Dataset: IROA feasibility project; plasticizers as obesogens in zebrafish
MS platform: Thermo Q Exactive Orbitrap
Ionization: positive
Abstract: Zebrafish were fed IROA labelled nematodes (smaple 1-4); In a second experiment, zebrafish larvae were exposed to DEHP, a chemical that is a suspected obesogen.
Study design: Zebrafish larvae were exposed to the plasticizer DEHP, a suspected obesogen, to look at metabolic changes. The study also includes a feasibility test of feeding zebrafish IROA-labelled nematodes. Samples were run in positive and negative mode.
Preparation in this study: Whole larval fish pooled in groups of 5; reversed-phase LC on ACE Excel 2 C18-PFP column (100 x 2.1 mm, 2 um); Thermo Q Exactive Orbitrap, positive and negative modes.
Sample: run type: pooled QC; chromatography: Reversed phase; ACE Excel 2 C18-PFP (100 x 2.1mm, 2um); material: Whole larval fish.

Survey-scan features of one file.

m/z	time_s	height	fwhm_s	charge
170.065	518	4.9e5	2	2
138.055	518	4.7e5	3	1
143.070	518	3.0e5	2	1
236.149	518	2.0e5	2	1
125.060	518	1.7e5	2	1
280.154	518	4.5e5	2	1
215.127	519	1.7e5	2	1
271.115	520	4.8e5	2	1
89.507	520	2.1e5	4	-
279.170	520	2.0e5	2	1
149.045	520	4.8e5	4	-
167.055	520	3.1e5	5	-
190.071	520	2.6e5	5	-
82.537	521	5.0e5	16	-
216.159	521	6.2e5	3	1
153.091	521	5.9e5	2	1
146.054	521	3.9e5	2	-
134.546	521	2.2e5	2	-
209.058	521	1.9e5	2	1
202.144	521	1.8e5	3	1
107.085	521	1.4e5	3	1
143.106	522	8.9e5	2	1
125.096	522	5.4e5	2	1
329.157	522	4.0e5	2	1
283.115	523	2.6e5	2	1
70.012	523	8.9e5	34	-
111.020	523	8.8e5	20	-
189.065	523	7.9e5	2	-
139.052	523	3.0e5	2	-
82.022	524	1.7e5	21	-
161.059	524	3.2e5	2	2
246.169	524	2.0e5	3	-
243.122	524	2.0e5	2	1
363.237	524	1.9e5	3	1
223.093	524	6.4e5	3	1
183.102	524	3.8e5	4	1
165.091	524	1.8e5	2	-
181.099	524	1.4e5	2	2
218.138	524	1.3e5	2	-
119.086	524	1.8e5	4	1
116.070	524	8.0e5	2	1
137.096	524	3.5e5	4	1
195.099	524	1.9e5	2	1
212.119	525	5.8e5	2	1
190.143	525	1.5e5	2	1
196.095	525	1.4e5	2	-
147.062	525	1.4e5	2	-
169.086	525	3.8e5	3	-
239.127	526	1.6e5	2	-
74.060	526	3.2e5	56	-
111.541	526	2.5e5	5	-
157.538	526	1.9e5	2	2
257.068	526	1.5e5	2	-
87.044	526	1.2e6	2	1
481.202	526	7.6e5	2	1
475.186	526	6.9e5	2	1
298.096	526	5.6e5	2	1
263.085	526	3.8e5	2	1
257.080	526	2.4e5	2	1
147.049	526	2.1e5	2	-
503.183	526	1.9e5	2	1
150.568	526	1.8e5	2	2
162.076	526	1.8e5	2	2
314.068	526	1.6e5	2	-
160.553	526	1.6e5	2	-
146.117	526	1.4e5	2	-
155.107	527	1.1e6	2	1
264.180	527	3.8e5	2	1
150.053	527	3.6e5	3	2
212.023	527	3.5e5	2	1
313.059	527	2.3e5	2	-
138.044	527	2.1e5	2	-
170.996	527	1.7e5	2	-
172.061	527	1.4e5	2	-
107.049	527	4.1e5	2	1
153.091	527	2.8e5	3	1
141.563	527	2.5e5	2	-
208.096	527	7.1e5	2	1
180.065	527	1.4e5	2	-
180.159	527	1.1e6	3	1
107.070	527	1.1e6	3	1
89.060	527	3.6e5	3	1
208.190	528	4.5e5	3	1
130.562	528	2.6e5	3	-
194.175	528	1.5e5	3	1
404.555	528	2.5e5	4	3
213.160	528	2.1e5	2	1
142.070	528	2.0e5	3	-
156.042	528	1.8e5	24	-
89.507	528	1.9e5	8	-
94.045	529	6.3e5	93	-
82.022	529	1.9e5	26	-
319.128	529	2.9e5	2	1
147.062	530	2.4e5	2	-
155.107	530	1.1e6	2	1
137.096	530	3.6e5	2	1
119.086	530	1.6e5	2	1
158.570	530	1.5e5	2	2
146.060	530	1.6e5	2	-
329.156	531	4.9e5	2	1
180.049	531	3.7e5	2	2
159.536	531	2.3e5	2	2
168.541	531	3.4e5	2	2
313.162	531	1.9e5	3	1
279.083	531	1.8e5	2	1
209.117	531	1.5e5	5	1
153.091	532	6.2e5	3	1
235.094	532	3.2e5	2	1
285.130	532	1.6e5	3	1
84.960	532	1.7e5	47	-
251.125	533	1.4e5	4	1
139.075	533	6.2e5	3	1
253.104	533	2.5e5	4	1
231.123	533	1.5e5	2	1
256.014	534	1.2e6	2	1
245.137	534	1.7e5	2	1
238.106	534	2.7e5	2	1
283.007	535	5.7e5	2	1
213.112	535	1.6e5	3	1
216.159	535	1.5e5	2	-
241.142	535	1.4e5	2	1
179.063	535	1.4e5	3	1
112.018	535	2.7e5	49	-
82.537	536	5.0e5	11	-
313.154	536	1.4e5	2	1
239.088	536	6.8e5	2	1
271.115	536	5.6e5	3	1
341.157	536	1.9e5	3	1
217.107	536	4.2e5	3	1
89.507	536	1.8e5	2	-
155.106	537	5.7e5	3	1
137.096	537	2.2e5	3	1
110.522	537	1.4e5	46	-
196.060	537	7.6e5	2	1
121.028	537	2.2e5	2	1
158.534	537	1.6e5	2	2
102.535	538	1.3e6	46	-
122.547	538	1.2e6	18	-
264.196	538	2.0e5	2	1
452.739	538	3.3e5	3	2
309.226	538	1.6e5	4	1
213.159	538	1.6e5	3	1
150.092	538	1.4e5	2	-
190.083	538	5.1e5	2	1
167.106	538	3.9e5	3	1
185.128	538	3.2e5	2	1
168.102	538	2.1e5	3	1
89.507	538	1.9e5	3	-
201.112	538	2.3e5	5	-
238.099	539	2.2e5	2	1
111.117	539	2.1e5	2	1
285.130	539	1.7e5	3	1
129.127	539	7.3e5	3	1
153.054	539	2.7e5	7	1
82.537	539	4.7e5	14	-
185.023	539	1.4e5	47	-
229.143	540	2.5e5	2	1
304.212	540	5.2e5	2	1
92.522	540	3.8e5	25	-
125.059	540	1.6e5	3	-
181.086	541	2.1e5	2	1
199.096	541	1.7e5	2	1
165.067	541	2.6e5	2	2
213.112	542	1.3e6	2	1
123.080	542	1.0e6	2	1
260.185	542	9.4e5	2	1
173.117	542	7.9e5	2	1
291.179	542	7.6e5	2	1
174.072	542	5.4e5	2	2
255.158	542	3.1e5	2	1
230.138	542	9.7e5	2	1
258.169	542	8.2e5	2	1
141.091	542	5.3e5	3	1
244.154	542	3.1e5	2	1
154.052	542	1.5e5	2	2
207.158	542	3.3e5	2	1
195.101	542	1.7e5	5	1
224.185	542	1.3e5	2	-
139.111	543	1.3e6	2	1
148.070	543	3.4e5	2	-
121.101	543	1.3e5	2	-
139.075	543	2.0e5	2	-
329.156	543	4.3e5	3	1
143.106	543	1.6e5	3	1
155.107	544	1.1e6	4	1
137.096	544	7.0e5	2	1
319.128	544	2.2e5	4	1
147.062	544	1.6e5	4	-
119.086	544	1.5e5	3	1
138.057	544	1.4e5	2	-
304.210	545	1.9e5	2	1
89.507	545	1.8e5	4	-
239.088	545	1.6e5	3	1
104.030	545	3.7e5	25	-
265.104	545	5.0e5	2	1
243.122	545	1.9e5	2	1
139.018	545	1.5e5	48	-
159.578	546	1.5e5	2	-
139.111	546	1.2e6	2	1
271.166	546	2.0e5	3	1
